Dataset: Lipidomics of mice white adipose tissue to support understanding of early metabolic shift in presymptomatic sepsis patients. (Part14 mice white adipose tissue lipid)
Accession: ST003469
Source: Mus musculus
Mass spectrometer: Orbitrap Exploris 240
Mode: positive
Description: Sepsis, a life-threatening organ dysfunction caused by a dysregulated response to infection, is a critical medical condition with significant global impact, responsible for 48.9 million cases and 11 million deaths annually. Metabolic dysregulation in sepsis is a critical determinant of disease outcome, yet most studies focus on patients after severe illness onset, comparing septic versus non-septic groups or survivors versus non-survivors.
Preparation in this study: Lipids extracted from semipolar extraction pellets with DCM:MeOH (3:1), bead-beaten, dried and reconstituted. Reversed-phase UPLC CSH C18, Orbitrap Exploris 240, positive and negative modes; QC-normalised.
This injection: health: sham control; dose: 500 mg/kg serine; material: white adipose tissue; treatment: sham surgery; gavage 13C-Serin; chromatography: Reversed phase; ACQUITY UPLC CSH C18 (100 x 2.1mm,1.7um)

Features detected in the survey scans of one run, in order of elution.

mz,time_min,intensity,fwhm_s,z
1113.226,13.50,3.5e5,4,-
288.922,13.50,3.4e5,10,-
624.556,13.52,4.3e6,4,1
862.287,13.52,3.0e6,3,1
629.512,13.52,2.8e6,4,1
998.292,13.52,1.8e6,4,1
1341.335,13.52,5.0e5,4,1
646.491,13.52,4.6e5,3,-
1446.161,13.52,4.6e5,4,1
1124.835,13.52,3.6e5,3,-
666.604,13.52,3.3e5,3,-
817.193,13.53,3.5e6,3,1
980.333,13.53,3.2e6,4,1
1253.283,13.53,2.2e6,16,-
945.200,13.53,1.7e6,3,1
931.220,13.53,1.1e6,3,-
930.222,13.53,9.5e5,3,-
929.223,13.53,9.2e5,3,-
951.286,13.53,7.6e5,4,-
1255.281,13.53,7.2e5,5,-
1284.276,13.53,6.2e5,6,1
1223.250,13.53,6.1e5,18,-
1238.262,13.53,5.6e5,18,1
950.284,13.53,4.8e5,3,-
1225.247,13.53,4.4e5,5,-
1296.343,13.53,3.5e5,3,-
1388.190,13.54,1.0e6,3,1
752.558,13.54,9.9e5,5,1
760.586,13.54,9.0e5,4,-
657.506,13.54,8.8e5,3,1
708.613,13.54,7.4e5,4,-
1386.193,13.54,7.4e5,3,-
1115.319,13.54,6.6e5,4,-
665.461,13.54,4.4e5,14,-
694.598,13.54,3.8e5,3,-
1058.255,13.55,1.9e6,6,1
910.278,13.55,1.1e6,3,-
1116.318,13.55,8.9e5,3,1
1008.359,13.56,3.3e6,3,1
655.527,13.56,2.2e6,3,1
967.448,13.56,2.0e6,3,-
1007.343,13.56,1.7e6,3,-
671.501,13.56,1.5e6,3,-
908.278,13.56,1.4e6,3,-
788.617,13.56,4.4e5,11,-
283.175,13.56,3.4e5,8,-
990.242,13.57,1.9e6,3,-
890.233,13.57,1.2e6,7,-
891.232,13.57,1.2e6,7,-
806.604,13.57,7.1e5,3,-
688.587,13.58,1.1e6,3,-
836.168,13.58,9.2e5,3,-
851.640,13.59,4.4e6,3,1
203.086,13.59,3.7e6,5,-
299.062,13.59,3.7e6,4,-
1111.289,13.59,3.4e6,3,1
1372.363,13.59,1.8e6,3,1
227.452,13.59,1.2e6,4,-
415.037,13.59,1.1e6,3,-
786.600,13.59,1.1e6,6,-
225.043,13.59,8.2e5,5,-
355.070,13.60,4.0e6,5,1
268.978,13.60,3.7e6,4,-
285.010,13.60,2.3e6,5,-
1131.307,13.60,2.0e6,2,1
429.089,13.60,2.0e6,4,-
286.586,13.60,1.5e6,3,-
1370.365,13.60,1.4e6,3,1
287.086,13.60,1.4e6,3,-
287.336,13.60,1.2e6,3,-
445.120,13.60,9.9e5,6,-
1167.254,13.61,4.3e6,5,1
1187.353,13.61,3.5e6,5,-
825.623,13.61,3.2e6,3,1
790.632,13.61,3.2e6,4,1
652.551,13.61,2.8e6,8,1
1173.340,13.61,2.4e6,4,-
1160.343,13.61,1.3e6,4,1
1199.220,13.61,1.2e6,10,-
286.836,13.61,1.0e6,4,-
341.018,13.61,8.1e5,5,-
308.025,13.61,5.8e5,5,-
1252.283,13.62,4.3e6,9,-
1250.283,13.62,3.3e6,15,1
1378.160,13.62,1.7e6,3,1
696.239,13.62,1.0e6,5,-
981.334,13.63,2.2e6,5,-
982.332,13.63,2.2e6,5,1
817.194,13.63,2.2e6,3,-
818.194,13.63,1.8e6,3,1
1254.282,13.63,1.8e6,9,-
889.232,13.63,1.5e6,7,-
693.564,13.63,1.3e6,3,-
659.483,13.63,8.8e5,3,-
999.289,13.63,8.7e5,4,1
1119.226,13.65,1.5e6,4,-
1296.341,13.65,9.8e5,5,1
1121.222,13.65,8.7e5,8,-
1155.184,13.65,3.9e5,4,-
1200.216,13.65,3.7e5,6,-
683.523,13.66,3.2e6,4,1
720.614,13.66,1.8e6,3,1
699.496,13.66,1.6e6,4,1
1162.280,13.66,1.5e6,5,1
734.629,13.66,1.5e6,4,1
1118.224,13.66,1.3e6,8,-
1178.289,13.66,1.3e6,4,1
628.588,13.66,9.0e5,3,-
1175.283,13.66,8.8e5,3,-
1024.363,13.66,7.0e5,3,-
819.696,13.66,6.5e5,3,-
548.504,13.66,6.0e5,16,-
1157.184,13.66,4.7e5,3,-
646.577,13.66,4.6e5,3,-
1223.251,13.66,3.9e5,5,-
709.513,13.67,8.7e5,4,-
707.602,13.67,8.2e5,3,-
1086.344,13.67,4.2e5,3,-
1132.274,13.68,3.4e6,4,1
826.676,13.68,9.2e5,5,1
842.664,13.68,8.9e5,6,1
1267.258,13.68,4.1e5,3,-
1326.314,13.68,3.5e5,4,-
839.700,13.68,3.4e5,3,-
1442.257,13.69,3.5e6,5,1
800.660,13.69,2.6e6,4,1
910.277,13.69,1.1e6,8,-
1342.336,13.69,9.6e5,16,-
822.643,13.69,8.8e5,3,1
1268.251,13.69,6.8e5,4,1
1415.223,13.69,6.5e5,5,1
300.145,13.69,5.8e5,16,-
1428.238,13.69,4.2e5,5,-
778.574,13.69,4.2e5,3,-
702.489,13.69,3.9e5,5,-
675.470,13.69,3.9e5,3,-
1324.317,13.69,3.5e5,3,-
680.481,13.70,3.7e6,17,1
664.457,13.70,2.7e6,20,1
756.590,13.70,1.8e6,5,1
668.618,13.70,1.7e6,5,1
1228.008,13.70,1.5e6,3,1
1207.078,13.70,1.2e6,3,1
782.606,13.70,7.8e5,5,1
642.594,13.70,6.5e5,3,-
747.468,13.70,5.7e5,3,-
1345.239,13.70,5.2e5,12,-
1206.297,13.70,5.2e5,8,-
1223.330,13.70,4.0e5,3,1
694.446,13.70,3.9e5,3,-
1212.271,13.70,3.3e5,9,-
679.482,13.71,1.4e6,3,-
1262.049,13.71,1.1e6,3,-
817.684,13.71,1.1e6,4,1
746.630,13.72,3.2e6,3,1
725.511,13.72,2.5e6,4,1
683.500,13.72,2.2e6,4,1
1343.334,13.72,6.1e5,15,-
765.578,13.72,5.6e5,16,-
341.305,13.72,5.2e5,3,-
965.783,13.72,3.3e5,8,-
732.614,13.73,3.8e6,3,1
950.324,13.73,2.4e6,3,1
1324.172,13.73,1.5e6,3,1
964.335,13.73,1.3e6,4,1
978.354,13.73,1.1e6,3,1
1338.188,13.73,9.7e5,3,1
1289.069,13.73,5.5e5,3,-
963.318,13.73,4.8e5,3,-
1344.239,13.73,4.1e5,14,-
1130.361,13.73,3.3e5,3,-
693.565,13.74,3.1e6,5,1
688.611,13.74,3.0e6,4,1
908.279,13.74,1.5e6,7,1
1287.271,13.74,9.9e5,29,-
653.571,13.74,9.7e5,4,-
911.276,13.74,7.2e5,7,1
1346.238,13.74,6.5e5,16,1
701.486,13.74,5.3e5,5,-
730.656,13.74,4.1e5,3,-
730.599,13.74,3.5e5,4,-
744.671,13.74,3.2e5,3,-
953.302,13.75,4.5e6,6,1
889.233,13.75,4.4e6,3,1
1208.285,13.75,9.7e5,8,1
552.571,13.75,9.0e5,4,-
931.218,13.75,7.6e5,4,1
1207.296,13.75,5.6e5,6,-
1264.344,13.75,5.0e5,8,1
1044.222,13.75,5.0e5,14,-
1401.303,13.75,4.2e5,14,-
1310.252,13.75,4.0e5,12,1
512.416,13.75,4.0e5,15,-
682.579,13.75,3.8e5,3,-
628.195,13.75,3.5e5,13,-
228.105,13.75,3.4e5,14,-
1133.274,13.76,2.7e6,5,-
1132.274,13.76,2.1e6,6,-
694.635,13.76,1.5e6,4,1
705.499,13.76,1.3e6,4,1
